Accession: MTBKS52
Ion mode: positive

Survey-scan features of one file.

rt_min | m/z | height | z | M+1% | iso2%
17.70 | 566.853 | 2.0e2 | - | - | -
17.70 | 702.816 | 1.8e2 | - | - | -
17.70 | 770.791 | 1.7e2 | - | - | -
17.70 | 1042.719 | 8.9e1 | - | - | -
17.71 | 838.770 | 1.5e2 | - | - | -
17.71 | 604.542 | 7.4e1 | - | - | -
17.72 | 362.910 | 1.5e2 | - | - | -
17.72 | 592.543 | 7.5e1 | - | - | -
17.72 | 469.898 | 7.4e1 | - | - | -
17.73 | 620.563 | 8.9e1 | - | - | -
17.73 | 582.551 | 6.9e1 | - | - | -
17.73 | 632.557 | 6.9e1 | - | - | -
17.74 | 676.619 | 7.7e1 | - | - | -
17.75 | 566.848 | 1.3e2 | - | - | -
17.75 | 636.590 | 8.9e1 | 1 | 59 | -
17.75 | 662.596 | 8.7e1 | - | - | -
17.75 | 552.511 | 6.7e1 | 1 | 48 | -
17.76 | 592.536 | 8.8e1 | 1 | 57 | -
17.76 | 648.593 | 8.2e1 | - | - | -
17.77 | 622.581 | 8.5e1 | - | - | -
17.77 | 662.608 | 6.9e1 | - | - | -
17.77 | 638.596 | 6.8e1 | - | - | -
17.77 | 624.573 | 6.7e1 | - | - | -
17.78 | 564.502 | 7.3e1 | - | - | -
17.79 | 146.983 | 1.3e2 | - | - | -
17.79 | 646.576 | 7.4e1 | - | - | -
17.81 | 490.785 | 4.1e2 | - | - | -
17.81 | 140.995 | 4.1e2 | - | - | -
17.81 | 449.764 | 2.5e2 | 1 | 30 | -
17.81 | 486.795 | 1.8e2 | - | - | -
17.81 | 447.777 | 7.6e1 | - | - | -
17.82 | 143.962 | 3.4e2 | - | - | -
17.82 | 139.990 | 3.3e2 | - | - | -
17.82 | 149.956 | 2.7e2 | - | - | -
17.82 | 111.525 | 1.7e2 | - | - | -
17.82 | 125.986 | 1.6e2 | - | - | -
17.82 | 151.953 | 1.5e2 | - | - | -
17.82 | 303.871 | 1.3e2 | - | - | -
17.82 | 115.969 | 1.2e2 | - | - | -
17.82 | 302.881 | 9.8e1 | - | - | -
17.82 | 308.878 | 8.9e1 | - | - | -
17.82 | 140.960 | 7.1e1 | - | - | -
17.83 | 182.966 | 2.7e2 | - | - | -
17.83 | 243.880 | 2.0e2 | - | - | -
17.83 | 270.879 | 1.1e2 | - | - | -
17.83 | 245.869 | 1.0e2 | - | - | -
17.83 | 421.771 | 9.0e1 | - | - | -
17.83 | 284.898 | 8.7e1 | - | - | -
17.83 | 223.983 | 1.2e2 | - | - | -
17.83 | 158.002 | 6.8e1 | - | - | -
17.84 | 242.877 | 1.1e2 | - | - | -
17.84 | 165.986 | 7.1e1 | - | - | -
17.87 | 282.900 | 1.2e2 | - | - | -
17.88 | 241.877 | 5.0e2 | - | - | -
17.88 | 213.886 | 1.1e2 | - | - | -
17.88 | 239.884 | 7.7e1 | - | - | -
17.88 | 258.879 | 1.7e2 | - | - | -
17.88 | 131.933 | 8.4e1 | - | - | -
17.88 | 172.958 | 7.3e1 | - | - | -
17.89 | 274.853 | 7.1e1 | - | - | -
17.91 | 303.874 | 8.9e1 | - | - | -
17.92 | 111.985 | 1.0e2 | - | - | -
17.93 | 158.960 | 4.4e2 | - | - | -
17.93 | 182.979 | 1.6e2 | - | - | -
17.94 | 130.969 | 2.6e2 | - | - | -
17.94 | 128.955 | 1.8e2 | - | - | -
17.94 | 154.991 | 1.8e2 | - | - | -
17.96 | 110.022 | 2.1e2 | - | - | -
18.02 | 193.919 | 7.5e1 | - | - | -
18.05 | 114.971 | 6.8e1 | - | - | -
18.08 | 113.965 | 5.9e2 | - | - | -
18.10 | 141.958 | 6.0e2 | - | - | -
18.14 | 142.967 | 7.7e1 | - | - | -
18.16 | 246.856 | 1.3e2 | - | - | -
18.16 | 287.880 | 6.8e1 | - | - | -
18.25 | 258.882 | 9.3e1 | - | - | -
18.27 | 139.969 | 7.8e1 | - | - | -
18.70 | 118.947 | 7.5e1 | - | - | -
18.71 | 158.964 | 8.5e1 | - | - | -
18.87 | 158.963 | 9.2e1 | - | - | -
